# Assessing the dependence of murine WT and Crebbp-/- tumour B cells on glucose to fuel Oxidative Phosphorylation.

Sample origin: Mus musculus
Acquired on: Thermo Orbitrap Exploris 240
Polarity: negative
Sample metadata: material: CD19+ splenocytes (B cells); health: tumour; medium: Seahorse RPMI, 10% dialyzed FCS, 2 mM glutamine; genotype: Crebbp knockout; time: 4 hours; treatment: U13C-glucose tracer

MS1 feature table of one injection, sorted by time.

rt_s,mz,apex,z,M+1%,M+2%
405,171.832,1.3e5,-,-,-
405,172.832,1.1e5,-,-,-
405,111.009,1.1e5,-,-,-
405,165.058,9.3e4,-,-,-
405,173.829,5.3e4,-,-,-
405,137.024,4.0e4,-,-,-
405,99.028,3.6e4,-,-,-
405,155.035,3.5e4,-,-,-
405,242.221,3.1e4,-,-,-
405,92.022,3.1e4,-,-,-
405,201.113,3.0e4,-,-,-
406,224.013,3.2e5,-,-,-
406,291.066,2.2e5,-,-,-
406,82.954,4.4e4,-,-,-
406,301.023,3.5e4,-,-,-
406,251.063,3.0e4,-,-,-
407,222.065,2.2e5,-,-,-
407,219.045,1.3e5,-,-,-
407,435.101,8.8e4,-,-,-
407,224.062,7.7e4,-,-,-
407,285.045,3.3e4,-,-,-
407,137.987,3.2e4,-,-,-
407,437.097,3.2e4,-,-,-
408,217.048,3.2e5,-,-,-
408,245.043,2.1e5,-,-,-
408,74.025,2.0e5,-,-,-
408,245.050,6.2e4,-,-,-
408,220.059,4.4e4,-,-,-
408,456.139,3.7e4,-,-,-
408,269.016,3.4e4,-,-,-
408,299.044,3.0e4,-,-,-
409,165.058,1.1e5,-,-,-
409,264.005,5.8e4,-,-,-
409,225.073,5.5e4,-,-,-
409,166.041,3.6e4,-,-,-
410,383.177,2.1e5,-,-,-
410,79.957,7.9e4,-,-,-
410,609.268,4.9e4,-,-,-
410,382.181,4.8e4,-,-,-
410,377.157,4.2e4,-,-,-
410,328.925,3.8e4,-,-,-
410,249.066,3.3e4,-,-,-
410,183.139,3.0e4,-,-,-
410,136.892,2.5e5,-,-,-
410,398.180,2.2e5,-,-,-
410,209.074,1.4e5,-,-,-
410,368.046,4.7e4,-,-,-
410,376.135,3.9e4,-,-,-
410,184.082,3.7e4,-,-,-
410,350.095,3.2e4,-,-,-
411,186.089,1.8e5,-,-,-
411,369.043,1.5e5,-,-,-
411,357.197,1.3e5,-,-,-
411,250.088,4.9e4,-,-,-
411,189.096,4.4e4,-,-,-
412,631.250,3.3e4,-,-,-
413,306.150,3.4e4,-,-,-
413,217.066,3.1e4,-,-,-
414,632.256,1.7e5,1,33,-
414,298.914,5.1e4,-,-,-
414,297.153,3.2e4,-,-,-
414,128.072,3.0e4,-,-,-
415,165.058,9.3e4,-,-,-
415,738.221,3.7e4,-,-,-
416,366.035,7.8e4,-,-,-
416,310.902,5.2e4,-,-,-
416,194.940,4.5e4,-,-,-
416,178.072,3.9e4,-,-,-
416,292.892,3.6e4,-,-,-
416,188.939,3.1e4,-,-,-
416,210.114,3.0e4,-,-,-
417,266.038,5.9e4,-,-,-
417,461.148,3.8e4,-,-,-
417,501.141,3.0e4,-,-,-
418,421.168,1.8e5,1,18,-
418,381.203,1.5e5,-,-,-
418,378.146,1.2e5,-,-,-
418,266.011,3.2e4,-,-,-
419,206.047,5.7e5,-,-,-
419,355.098,3.5e5,1,11,10
419,272.019,1.4e5,-,-,-
419,470.009,8.4e4,-,-,-
419,505.151,5.5e4,-,-,-
419,169.051,4.7e4,-,-,-
419,220.936,3.9e4,-,-,-
419,150.112,3.5e4,-,-,-
419,189.140,3.4e4,-,-,-
419,439.116,3.2e4,-,-,-
420,181.072,3.8e5,-,-,-
420,154.947,2.7e5,-,-,-
420,167.054,7.4e4,-,-,-
420,288.058,7.3e4,-,-,-
420,235.954,6.4e4,-,-,-
420,527.133,6.2e4,-,-,-
420,392.031,4.9e4,-,-,-
420,654.239,4.5e4,-,-,-
420,411.090,4.0e4,-,-,-
421,312.011,1.3e5,-,-,-
421,290.029,1.1e5,-,-,-
421,410.042,6.0e4,-,-,-
